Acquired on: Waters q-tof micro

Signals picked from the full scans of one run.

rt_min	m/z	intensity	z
5.84	850.641	1.8e4	-
5.86	646.614	1.3e4	1
5.86	628.603	2.2e4	1
5.86	894.697	1.4e4	1
5.87	668.597	2.2e4	1
5.89	800.617	2.4e4	1
5.90	876.685	2.0e4	1
5.91	782.606	1.8e4	1
5.91	846.672	1.3e4	1
5.91	832.664	6.0e4	1
5.91	810.681	4.2e4	1
5.91	792.672	2.0e4	1
5.91	848.639	2.0e4	1
5.92	774.602	1.8e4	1
5.92	748.586	2.5e4	1
5.92	852.683	1.4e4	1
5.96	815.700	2.1e5	1
5.96	837.683	4.5e4	1
5.96	806.648	2.8e4	1
5.96	784.665	2.4e4	1
5.97	856.680	1.2e4	1
6.01	789.685	3.8e4	1
6.01	827.699	3.0e4	-
6.01	828.692	2.3e4	-
6.06	852.682	4.2e4	1
6.06	824.662	1.8e4	1
6.07	801.683	1.4e5	-
6.07	802.676	1.2e5	1
6.07	823.670	2.8e4	-
6.08	822.673	2.3e4	-
6.09	776.652	7.5e4	1
6.09	647.458	6.0e5	1
6.13	603.531	2.0e4	1
6.15	577.516	2.2e4	1
6.16	537.524	1.8e4	1
6.16	313.274	1.7e4	1
6.16	920.708	1.6e4	1
6.18	844.678	9.5e4	1
6.18	892.677	1.4e4	1
6.19	870.694	1.3e5	1
6.19	896.709	2.5e4	1
6.19	635.501	2.3e4	1
6.20	645.542	3.5e4	1
6.20	619.527	3.9e4	1
6.20	661.517	2.3e4	-
6.20	640.587	2.3e4	1
6.20	341.306	1.9e4	1
6.20	614.571	1.8e4	1
6.20	579.535	1.6e4	1
6.21	894.693	1.4e4	1
6.23	841.719	2.8e4	1
6.23	840.646	2.0e5	1
6.23	818.955	4.3e4	-
6.23	856.620	3.2e4	1
6.23	908.633	3.1e4	1
6.23	819.123	1.7e4	-
6.24	818.664	2.3e6	1
6.25	876.716	1.4e4	-
6.28	815.701	7.4e5	1
6.28	837.682	1.1e5	1
6.28	853.656	1.5e4	1
6.28	905.671	1.3e4	1
6.29	630.619	1.1e5	1
6.29	648.630	6.1e4	1
6.30	670.612	5.0e4	1
6.30	828.651	1.3e4	1
6.30	706.683	2.5e4	1
6.30	686.586	2.1e4	1
6.34	604.605	2.3e4	1
6.34	644.596	2.1e4	1
6.35	802.634	1.2e4	1
6.39	812.698	3.6e4	1
6.39	794.689	1.7e4	1
6.39	1000.776	1.5e4	1
6.39	850.657	1.4e4	1
6.40	834.681	4.5e4	1
6.44	817.717	3.6e4	1
6.44	708.699	2.9e4	1
6.44	688.602	2.7e4	1
6.44	650.646	1.4e5	1
6.44	672.627	6.3e4	1
6.49	624.629	2.6e4	1
6.49	646.612	1.8e4	1
6.49	829.716	1.7e4	-
6.49	830.705	2.6e4	1
6.50	804.685	2.8e4	1
6.52	602.552	1.4e4	1
6.58	898.728	5.6e4	1
6.58	873.716	3.6e4	-
6.59	605.549	2.0e4	1
6.60	922.727	1.4e4	1
6.62	846.697	6.0e4	1
6.63	872.712	6.3e4	-
6.67	976.776	2.0e4	1
6.68	1002.791	2.7e4	1
6.69	843.733	1.7e4	1
6.75	1028.807	2.5e4	1
6.75	830.665	1.4e4	1
6.75	632.635	9.2e4	1
6.75	672.627	7.0e4	1
6.75	650.646	5.9e4	1
6.75	708.699	3.3e4	1
6.75	688.601	2.6e4	1
6.84	739.657	4.9e4	1
6.84	725.642	1.9e4	-
6.84	698.631	1.8e6	1
6.84	719.560	1.4e5	1
6.84	467.410	1.2e5	1
6.84	726.661	1.1e5	1
6.84	698.898	1.6e4	-
6.85	703.586	2.0e5	1
6.88	652.661	7.4e4	1
6.88	674.643	3.2e4	1
6.90	882.734	2.4e4	1
6.90	903.664	1.4e4	1
6.93	926.758	3.6e4	1
6.97	978.789	1.7e4	1
6.99	900.742	5.8e4	1
6.99	874.726	6.7e4	1
7.00	1004.805	3.2e4	1
7.01	1030.821	3.3e4	1
7.03	785.606	1.4e4	-
7.04	764.677	2.2e4	1
7.05	759.591	2.1e4	1
7.05	738.662	3.5e4	1
7.05	743.617	1.8e4	1
7.10	871.637	2.4e4	1
7.10	855.662	2.0e4	1
7.10	850.707	2.6e4	1
7.20	880.718	1.4e5	1
7.20	885.673	9.6e4	1
7.20	921.745	6.2e4	1
7.20	197.081	5.7e4	1
7.20	908.745	5.0e4	1
7.20	901.648	4.0e4	1
7.20	907.729	2.1e4	-
7.20	863.691	6.3e4	1
7.23	367.336	4.6e4	1
7.27	928.771	6.7e4	1
7.27	954.787	6.4e4	1
7.27	980.803	2.5e4	1
7.27	854.677	3.8e4	1
7.27	832.695	2.5e5	1
7.28	870.651	2.2e4	1
7.28	894.617	1.5e4	1
7.28	1006.818	2.5e4	1
7.30	1032.834	1.9e4	1
7.32	902.756	3.7e4	1
7.36	792.708	2.8e4	1
7.36	797.663	1.4e4	1
7.37	772.652	1.3e4	1
7.38	766.692	5.6e4	1
7.38	771.646	2.2e4	-
7.38	787.622	2.2e4	1
7.39	740.676	2.1e4	1
7.40	818.723	1.3e4	1
7.42	942.788	1.2e4	1
7.44	575.504	1.5e4	1
7.44	920.770	1.5e4	1
7.46	894.754	1.6e4	1
7.55	1008.835	1.4e4	1
7.56	982.818	3.6e4	1
7.56	956.803	4.2e4	1
7.56	846.713	1.7e4	1
7.59	135.118	2.3e4	1
7.59	175.149	2.0e4	1
7.59	149.133	1.8e4	1
7.59	257.227	1.6e4	1
7.59	259.243	1.5e4	1
7.59	369.352	1.2e6	1
7.59	1160.034	7.4e4	1
7.59	586.556	7.1e4	1
7.59	1155.079	5.5e4	1
7.59	161.133	4.4e4	1
7.59	1138.053	2.8e4	1
7.59	147.118	2.6e4	1
7.59	243.212	2.5e4	1
7.59	591.512	2.3e4	1
7.59	189.164	1.6e4	1
7.59	203.180	1.6e4	1
7.59	937.873	1.6e4	1
7.59	233.227	1.5e4	1
7.59	870.754	1.3e4	1
7.59	287.274	1.3e4	1
7.63	896.771	1.9e4	1
7.67	820.739	9.5e4	1
7.68	825.695	2.3e4	-
7.68	794.724	9.6e4	1
7.68	799.680	2.7e4	1
7.70	768.708	3.8e4	1
7.70	846.755	8.7e4	1
7.70	874.779	1.6e4	-
7.70	851.711	2.8e4	1
7.71	826.698	1.3e4	-
7.73	873.774	3.4e4	-
7.74	948.802	3.1e4	1
7.74	872.771	5.3e4	-
7.74	877.726	1.9e4	1
7.75	922.786	4.9e4	1
7.75	927.743	2.1e4	1
